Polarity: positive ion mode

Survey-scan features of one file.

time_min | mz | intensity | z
5.87 | 569.128 | 4.3e1 | -
5.87 | 141.957 | 3.5e1 | -
5.89 | 139.039 | 7.6e1 | -
5.89 | 121.027 | 4.3e1 | -
5.89 | 831.214 | 3.2e1 | -
5.90 | 775.207 | 5.6e1 | -
5.92 | 515.244 | 2.8e1 | -
5.92 | 771.222 | 2.6e1 | -
5.93 | 1285.648 | 5.4e1 | -
5.93 | 1469.749 | 3.7e1 | -
5.93 | 341.139 | 3.0e1 | -
5.94 | 689.209 | 5.0e1 | -
5.94 | 358.140 | 3.8e1 | -
5.94 | 1466.740 | 3.7e1 | -
5.95 | 1465.597 | 2.6e1 | -
5.98 | 687.198 | 5.1e1 | -
5.99 | 741.208 | 3.1e1 | -
6.00 | 186.957 | 3.5e1 | -
6.03 | 625.162 | 2.5e1 | -
6.05 | 469.109 | 9.4e1 | -
6.05 | 130.969 | 5.2e1 | -
6.05 | 631.161 | 5.1e1 | -
6.05 | 721.175 | 3.9e1 | -
6.07 | 775.213 | 7.5e1 | -
6.07 | 719.230 | 2.4e1 | -
6.10 | 527.155 | 4.6e1 | 1
6.10 | 827.282 | 3.7e1 | -
6.10 | 353.088 | 3.0e1 | -
6.10 | 493.137 | 2.4e1 | -
6.11 | 671.194 | 9.3e1 | 1
6.11 | 761.195 | 6.8e1 | -
6.11 | 331.083 | 6.4e1 | -
6.11 | 515.119 | 5.2e1 | -
6.11 | 509.145 | 2.9e1 | -
6.13 | 829.293 | 4.5e1 | -
6.14 | 711.190 | 5.2e1 | -
6.16 | 669.177 | 6.2e1 | -
6.18 | 130.966 | 6.6e1 | -
6.22 | 824.334 | 3.2e1 | -
6.22 | 761.224 | 2.2e1 | -
6.23 | 643.167 | 4.5e1 | -
6.23 | 342.313 | 4.4e1 | -
6.24 | 801.220 | 6.2e1 | 1
6.27 | 186.957 | 3.0e1 | -
6.28 | 527.158 | 2.5e1 | -
6.29 | 331.080 | 6.0e1 | -
6.30 | 711.194 | 3.1e1 | -
6.32 | 431.134 | 6.8e1 | -
6.32 | 197.152 | 4.6e1 | -
6.32 | 422.274 | 3.8e1 | -
6.32 | 433.141 | 2.6e1 | -
6.33 | 161.135 | 8.0e1 | -
6.33 | 415.170 | 2.9e1 | -
6.33 | 408.261 | 2.8e1 | -
6.33 | 481.315 | 5.8e1 | -
6.33 | 301.251 | 3.9e1 | -
6.34 | 613.162 | 5.2e1 | -
6.36 | 457.113 | 6.6e1 | -
6.37 | 447.218 | 8.3e1 | -
6.39 | 875.181 | 4.6e1 | -
6.39 | 1576.523 | 3.4e1 | -
6.39 | 780.232 | 2.5e1 | -
6.40 | 810.279 | 9.0e1 | 1
6.40 | 556.155 | 8.7e1 | -
6.40 | 1574.495 | 8.3e1 | 1
6.40 | 779.242 | 6.6e1 | -
6.40 | 177.055 | 5.7e1 | -
6.40 | 832.146 | 5.0e1 | 1
6.40 | 141.959 | 4.2e1 | -
6.40 | 1335.403 | 2.8e1 | -
6.41 | 806.694 | 7.5e1 | 2
6.41 | 817.190 | 6.8e1 | -
6.41 | 760.217 | 4.9e1 | -
6.41 | 879.169 | 4.1e1 | -
6.41 | 255.209 | 3.9e1 | -
6.41 | 1195.309 | 3.7e1 | -
6.41 | 418.074 | 2.9e1 | -
6.41 | 417.080 | 2.6e1 | -
6.41 | 629.103 | 2.4e1 | -
6.42 | 866.313 | 2.4e1 | -
6.43 | 110.019 | 2.2e1 | -
6.44 | 195.140 | 2.2e1 | -
6.47 | 669.181 | 3.7e1 | -
6.47 | 269.138 | 3.3e1 | -
6.48 | 729.196 | 8.7e1 | -
6.49 | 405.119 | 5.2e1 | -
6.49 | 893.805 | 2.9e1 | -
6.55 | 699.194 | 5.3e1 | -
6.55 | 141.961 | 3.1e1 | -
6.55 | 509.145 | 2.3e1 | -
6.56 | 112.016 | 2.5e1 | -
6.58 | 115.966 | 2.4e1 | -
6.60 | 186.957 | 3.8e1 | -
6.60 | 141.958 | 3.8e1 | -
6.62 | 549.301 | 6.1e1 | -
6.62 | 315.231 | 5.2e1 | -
6.63 | 567.313 | 3.5e1 | -
6.63 | 769.371 | 3.4e1 | -
6.68 | 1461.488 | 4.1e1 | -
6.76 | 557.166 | 7.1e1 | -
